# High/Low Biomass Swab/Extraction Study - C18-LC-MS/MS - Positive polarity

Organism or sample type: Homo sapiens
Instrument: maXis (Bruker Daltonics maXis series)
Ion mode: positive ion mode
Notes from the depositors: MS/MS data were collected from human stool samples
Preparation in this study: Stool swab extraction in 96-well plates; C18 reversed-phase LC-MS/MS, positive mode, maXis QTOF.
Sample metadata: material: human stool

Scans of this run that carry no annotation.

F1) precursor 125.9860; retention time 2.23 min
102.9699 670
101.0313 648
85.0041 154
84.9607 999
81.0692 538
80.9422 692

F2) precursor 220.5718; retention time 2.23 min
218.0679 762
209.0658 841
205.0704 644
199.0227 776
196.0273 815
179.0191 973
173.1404 802
167.0728 710
164.9109 999
154.0014 683
131.9674 828
129.0398 697
112.0331 710
105.0331 657

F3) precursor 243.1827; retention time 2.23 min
243.1832 999
225.1583 403
216.0760 325
212.1457 379
205.0732 325
202.9321 349
199.0592 361
195.0637 343
190.0552 349
183.0600 325
157.0984 433
148.0884 409
113.0645 337
102.0912 331

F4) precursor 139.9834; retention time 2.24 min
139.9853 999
132.9788 531
130.0264 540
129.0375 603
124.9909 405
121.9774 396
116.9642 630
111.9868 378
111.0441 369
107.0888 486
98.0598 306
97.9870 567
97.0759 783
82.0264 423

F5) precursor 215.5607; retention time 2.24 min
214.0351 542
199.1349 698
196.9275 674
195.0654 686
194.9709 494
194.0282 710
192.0311 686
192.0063 686
180.1212 542
178.9995 578
174.9555 578
151.0380 710
146.0582 999
105.0326 734

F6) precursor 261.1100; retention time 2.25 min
243.0177 971
237.1554 785
233.0765 870
209.0582 856
204.0691 828
188.0785 757
176.0483 885
171.1004 742
169.0469 971
149.0552 813
136.0779 757
129.0441 757
116.0927 999
105.0390 984

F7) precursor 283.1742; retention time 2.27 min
283.1708 955
278.1111 740
265.1113 451
227.0574 474
223.0946 451
209.0582 489
199.1347 496
182.9255 533
177.1130 688
152.0558 451
151.0938 474
133.0870 999
110.0698 451
89.0602 444

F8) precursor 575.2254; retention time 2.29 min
517.5511 276
405.0259 280
366.1262 396
365.1880 297
365.1353 792
338.1082 314
337.1074 999
325.1639 310
262.1066 327
261.1070 762
245.9618 280
233.0704 276
229.1202 310
181.0374 280

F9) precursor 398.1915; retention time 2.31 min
398.1952 999
389.9915 375
331.9789 312
323.1022 281
217.0355 241
198.1009 361
184.0945 303
183.0332 250
167.0744 272
160.1407 232
158.9754 250
158.0167 245
145.0483 232
137.0631 299

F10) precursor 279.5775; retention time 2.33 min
277.0743 327
268.0672 999
259.0655 487
226.0908 280
219.0646 271
218.9347 245
211.0494 224
192.9992 254
190.0249 327
165.0563 233
160.0099 301
149.0253 245
131.0849 228
97.0300 258

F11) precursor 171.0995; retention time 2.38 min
171.0978 641
168.0713 725
167.9836 599
158.9553 620
158.0817 589
156.0435 558
153.0925 547
152.0693 620
151.0523 505
150.0472 515
137.0189 599
127.0621 999
107.0875 631
87.0453 536

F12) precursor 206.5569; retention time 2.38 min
204.0578 630
202.0407 652
197.0054 727
196.0689 673
195.0441 521
189.0450 739
188.1031 999
178.9967 532
172.0589 554
165.1406 695
149.0989 532
146.0845 586
139.9740 554
125.9891 576

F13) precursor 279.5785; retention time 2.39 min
277.0758 422
268.0706 999
263.0982 255
259.0686 532
246.9170 179
223.0281 199
202.0408 185
185.0809 336
158.9970 271
153.0491 174
149.0218 201
124.9886 246
112.9883 168
99.9748 174

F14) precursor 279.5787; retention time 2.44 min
268.0677 595
263.0962 829
261.0601 670
223.0489 584
221.0344 574
194.0309 755
186.0555 765
183.0628 648
158.0793 691
153.0590 606
149.0201 999
127.0397 723
99.0451 733
98.9774 574

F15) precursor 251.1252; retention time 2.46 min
251.1255 999
247.0918 104
243.1573 103
230.0812 109
228.0411 76
210.1290 88
198.0113 73
179.0632 82
178.0563 83
166.8902 97
157.0260 94
151.0596 88
121.0743 78
97.0288 100

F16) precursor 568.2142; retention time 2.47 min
507.1915 183
484.9588 96
382.9561 104
348.1086 97
337.1010 999
316.8925 133
289.9756 109
255.1096 96
254.0937 110
252.1300 279
251.1229 313
194.0818 96
178.9940 102
172.1011 185

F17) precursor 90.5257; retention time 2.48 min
88.0215 787
87.9957 542
87.0026 525
79.0165 999

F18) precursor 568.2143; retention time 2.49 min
503.1917 186
412.4094 146
406.0868 127
339.1057 178
338.1043 276
337.1031 999
283.2103 144
267.1178 132
254.0949 280
252.1348 424
251.1528 134
251.1239 708
181.0453 134
172.0909 180

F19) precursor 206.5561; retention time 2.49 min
195.0501 892
193.0184 503
185.0749 534
183.0788 587
179.0072 389
167.0083 420
166.9826 496
160.9881 999
159.1031 420
144.9788 458
144.0037 503
125.0574 404
122.0936 465
105.0331 907

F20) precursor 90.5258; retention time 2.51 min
88.0238 100
85.0407 169
80.0147 285
79.0167 999

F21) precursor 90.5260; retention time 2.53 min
89.0058 72
88.0222 999
80.0360 46
79.0176 446

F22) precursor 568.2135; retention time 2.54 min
423.1379 119
368.3639 127
343.1012 134
338.1098 424
337.1626 253
337.1039 999
323.1488 113
322.1382 127
254.0956 416
243.0549 113
221.2354 115
181.0484 186
172.0960 328
78.8981 125

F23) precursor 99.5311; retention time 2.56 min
97.1248 272
97.0112 556
91.0241 114
88.0260 999
79.0306 749

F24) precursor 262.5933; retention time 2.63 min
260.0843 248
254.1451 260
251.0860 999
233.0679 291
219.1376 240
191.0650 275
190.0578 283
177.0152 240
176.0583 240
162.0047 248
155.1011 236
145.0722 271
139.8258 244
115.0838 248

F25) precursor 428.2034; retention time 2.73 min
428.2041 999
381.1104 160
348.1130 163
319.9650 208
278.1477 192
277.0810 176
263.1265 171
223.0964 163
184.0727 315
176.0432 158
168.0043 171
118.0914 211
104.1059 168
93.0728 200

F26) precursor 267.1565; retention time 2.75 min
267.1525 999
241.0724 341
234.1250 353
227.0665 335
207.1024 359
182.9122 383
175.1060 329
172.1021 425
153.0873 359
127.0823 389
109.0315 335
97.1013 353
97.0641 437
81.0728 490

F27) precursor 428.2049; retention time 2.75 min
428.2020 999
391.1901 351
387.1328 377
371.1681 452
307.1474 345
254.1083 584
213.0398 303
184.0741 861
178.9968 324
137.0748 303
136.0780 377
105.0320 308
104.1034 335
86.0945 340

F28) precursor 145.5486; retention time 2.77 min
135.0688 649
131.9720 420
130.1624 290
128.9563 450
128.0660 619
125.9620 290
124.9910 150
124.0303 569
123.0271 639
122.0170 340
117.0030 509
104.0052 999
103.9518 340
100.0385 400

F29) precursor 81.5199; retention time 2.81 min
75.0125 999

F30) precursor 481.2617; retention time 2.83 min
481.2628 999
414.0348 99
403.1360 100
401.1385 95
394.9783 97
323.0953 131
315.0798 99
304.1201 107
266.1378 95
231.1201 99
199.0676 146
189.0479 126
167.0728 94
160.0527 95
